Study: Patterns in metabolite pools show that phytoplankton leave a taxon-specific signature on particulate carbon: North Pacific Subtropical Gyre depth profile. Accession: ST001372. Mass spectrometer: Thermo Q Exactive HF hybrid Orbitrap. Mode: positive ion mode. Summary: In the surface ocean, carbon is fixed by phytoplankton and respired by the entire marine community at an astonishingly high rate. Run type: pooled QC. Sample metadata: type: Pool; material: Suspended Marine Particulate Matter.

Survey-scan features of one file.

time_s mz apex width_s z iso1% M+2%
548 141.984 2.1e4 3 - - -
548 373.199 2.0e4 3 - - -
548 91.030 6.6e4 2 - - -
548 167.107 3.4e4 4 - - -
548 315.196 2.7e4 6 - - -
549 99.014 2.5e4 8 - - -
549 183.989 1.9e4 13 - - -
550 141.984 2.4e4 3 - - -
550 216.096 3.6e4 9 - - -
550 99.014 2.5e4 4 - - -
551 297.206 4.3e4 3 - - -
551 279.196 3.4e4 3 - - -
551 342.264 1.7e4 3 - - -
551 91.030 6.7e4 3 - - -
552 111.021 2.1e5 3 - - -
552 331.191 8.9e4 3 1 22 -
552 376.249 3.5e4 3 1 31 -
552 337.199 2.7e4 3 - - -
552 353.173 2.0e4 3 - - -
552 371.222 3.1e4 3 - - -
552 123.046 2.3e4 5 - - -
553 208.099 6.4e4 2 2 24 -
553 249.185 4.5e4 4 1 18 -
553 417.227 3.9e4 3 1 24 -
553 353.211 2.4e4 3 - - -
553 228.612 1.8e4 3 - - -
553 131.035 2.0e4 41 - - -
554 321.243 3.2e4 3 - - -
554 290.269 2.8e4 3 - - -
554 180.045 2.1e5 333 - - -
555 141.984 2.8e4 8 - - -
555 111.021 2.0e5 3 - - -
556 216.096 3.5e4 10 - - -
557 315.196 3.4e4 4 1 25 -
557 373.199 1.9e4 3 - - -
558 333.206 1.3e5 3 1 23 -
558 351.217 4.9e4 3 1 18 -
558 305.211 2.3e4 3 - - -
558 396.275 2.0e4 3 - - -
558 111.021 2.0e5 4 - - -
558 285.206 1.8e4 4 - - -
559 123.046 2.4e4 8 - - -
559 199.988 2.0e5 7 - - -
559 216.096 3.4e4 8 - - -
560 272.259 2.3e4 4 - - -
560 321.243 7.6e4 3 1 23 -
560 141.984 2.4e4 5 - - -
561 401.233 6.8e4 3 1 23 -
561 441.225 2.0e4 3 - - -
561 290.638 1.7e4 2 - - -
561 419.243 1.6e5 3 1 25 -
561 436.270 4.9e4 3 1 32 -
562 99.014 2.4e4 14 - - -
562 460.195 1.9e4 6 - - -
562 299.201 5.0e4 3 1 29 -
562 273.185 3.4e4 3 - - -
563 307.227 2.4e4 3 - - -
564 199.988 1.9e5 4 1 5 -
565 452.322 2.5e4 4 1 26 -
565 241.173 2.1e4 9 - - -
565 111.021 1.9e5 3 - - -
565 141.984 2.5e4 3 - - -
566 325.217 2.1e4 3 - - -
566 333.206 7.8e4 3 1 23 -
566 315.196 4.1e4 3 1 28 -
567 301.180 2.7e4 3 - - -
568 111.021 2.0e5 5 - - -
569 355.227 2.2e5 3 1 23 3
569 327.232 9.0e4 3 1 23 -
569 373.238 5.2e4 3 1 28 -
569 298.625 2.3e4 3 - - -
569 278.111 1.8e4 3 - - -
569 290.639 1.2e5 3 2 30 -
569 91.030 7.0e4 13 - - -
569 442.259 2.8e4 2 - - -
569 303.232 2.0e4 3 - - -
569 321.243 7.1e4 3 1 17 -
570 216.095 3.2e4 15 - - -
570 301.199 1.9e4 3 - - -
570 99.014 1.8e4 3 - - -
570 239.128 1.0e5 3 1 14 -
570 127.039 5.4e4 2 - - -
570 180.990 3.3e4 11 - - -
570 211.170 2.2e4 40 - - -
570 183.989 2.1e4 29 - - -
570 317.173 1.9e4 3 - - -
570 200.184 1.9e4 4 - - -
570 167.994 1.8e4 7 - - -
570 295.191 1.8e4 3 - - -
571 141.984 2.8e4 6 - - -
571 308.280 2.1e4 9 - - -
571 195.994 5.8e4 484 - - -
571 216.096 3.5e4 12 - - -
571 313.235 3.4e4 9 1 25 -
571 275.201 1.9e4 4 - - -
572 419.243 2.3e5 3 1 25 -
572 265.180 2.5e4 5 - - -
572 309.206 1.7e4 4 - - -
572 401.233 1.0e5 3 1 27 -
572 299.201 8.5e4 3 1 21 -
572 317.211 7.8e4 3 1 20 -
572 358.238 2.1e4 3 - - -
572 99.014 2.1e4 2 - - -
572 335.222 1.7e4 5 - - -
572 141.047 7.8e4 2 - - -
572 291.253 3.7e4 8 - - -
572 127.050 2.9e4 4 - - -
572 417.228 2.2e4 3 - - -
572 292.163 2.0e4 31 - - -
573 141.984 2.2e4 5 - - -
573 214.253 2.1e4 5 - - -
573 91.030 6.9e4 9 - - -
573 333.206 2.3e4 3 - - -
574 111.021 1.8e5 3 - - -
574 327.214 1.8e4 6 - - -
575 110.521 7.2e4 352 - - -
575 297.243 3.7e4 5 1 22 -
575 99.014 2.2e4 5 - - -
575 131.035 1.8e4 4 - - -
576 373.238 5.6e4 3 1 19 -
576 335.279 5.2e4 8 1 19 -
576 352.306 4.7e4 8 - - -
576 357.261 2.5e4 9 - - -
576 270.125 2.0e4 3 - - -
576 288.290 1.9e4 3 - - -
576 331.191 1.8e4 5 - - -
577 401.233 7.9e4 3 1 25 -
577 436.270 6.3e4 3 1 31 -
577 420.247 1.8e4 3 - - -
577 251.164 5.8e4 3 1 17 -
577 556.370 5.1e4 4 1 29 -
577 396.332 3.0e4 7 - - -
577 387.322 2.3e4 3 - - -
578 141.984 2.2e4 3 - - -
579 91.030 6.6e4 3 - - -
579 123.046 2.7e4 18 - - -
580 293.211 9.4e4 3 1 21 -
581 273.185 4.5e4 3 1 18 -
581 183.989 2.0e4 9 - - -
581 233.190 1.8e4 6 - - -
582 256.227 2.8e4 6 - - -
583 325.201 3.6e4 3 - - -
583 91.030 6.7e4 2 - - -
584 199.988 2.3e5 9 1 14 -
584 321.131 1.3e5 4 1 18 -
584 188.564 6.0e4 13 - - -
584 123.046 2.5e4 7 - - -
584 335.222 1.7e4 4 - - -
584 149.060 9.5e4 4 1 9 -
584 337.105 6.5e4 3 1 21 -
584 141.984 4.5e4 6 - - -
584 131.534 3.0e5 2 - - -
584 94.046 2.8e5 2 - - -
584 158.961 2.5e5 2 - - -
584 156.991 2.2e5 9 - - -
584 123.049 1.8e5 219 - - -
584 180.073 1.6e5 2 - - -
584 132.531 1.3e5 2 - - -
584 104.031 1.2e5 248 1 7 8
584 111.522 7.8e4 2 - - -
584 95.044 6.3e4 2 - - -
584 184.986 6.0e4 2 - - -
584 102.533 5.8e4 270 - - -
584 147.031 5.6e4 205 - - -
584 98.014 5.3e4 235 - - -
584 182.033 5.2e4 2 - - -
584 186.956 4.8e4 2 - - -
584 113.017 4.5e4 2 - - -
584 215.983 4.4e4 2 - - -
584 192.062 4.3e4 2 - - -
584 90.507 3.8e4 2 - - -
584 132.035 3.4e4 2 - - -
584 111.519 3.2e4 3 - - -
584 94.546 2.7e4 2 - - -
584 99.513 2.6e4 2 - - -
584 260.001 2.6e4 2 - - -
584 114.559 2.5e4 2 - - -
584 174.957 2.3e4 1 - - -
584 305.192 2.3e4 153 - - -
584 262.050 2.2e4 10 - - -
584 274.090 2.1e4 4 - - -
584 195.550 2.0e4 2 - - -
584 165.070 1.8e4 23 - - -
584 94.547 1.8e4 3 - - -
585 230.248 1.2e5 3 1 14 -
585 216.096 3.3e4 4 - - -
585 99.014 2.6e4 9 - - -
586 141.984 2.9e4 2 - - -
586 304.285 1.9e4 3 - - -
587 293.211 1.0e5 3 1 20 -
587 91.030 7.2e4 4 - - -
587 275.164 5.5e4 3 1 20 -
587 257.154 5.0e4 3 - - -
587 474.210 4.3e4 4 1 25 -
587 357.147 3.1e4 5 1 22 -
587 315.196 2.8e4 3 - - -
587 317.211 2.4e4 4 - - -
587 178.991 4.4e4 615 - - -
587 216.095 3.5e4 6 - - -
588 99.014 2.1e4 3 - - -
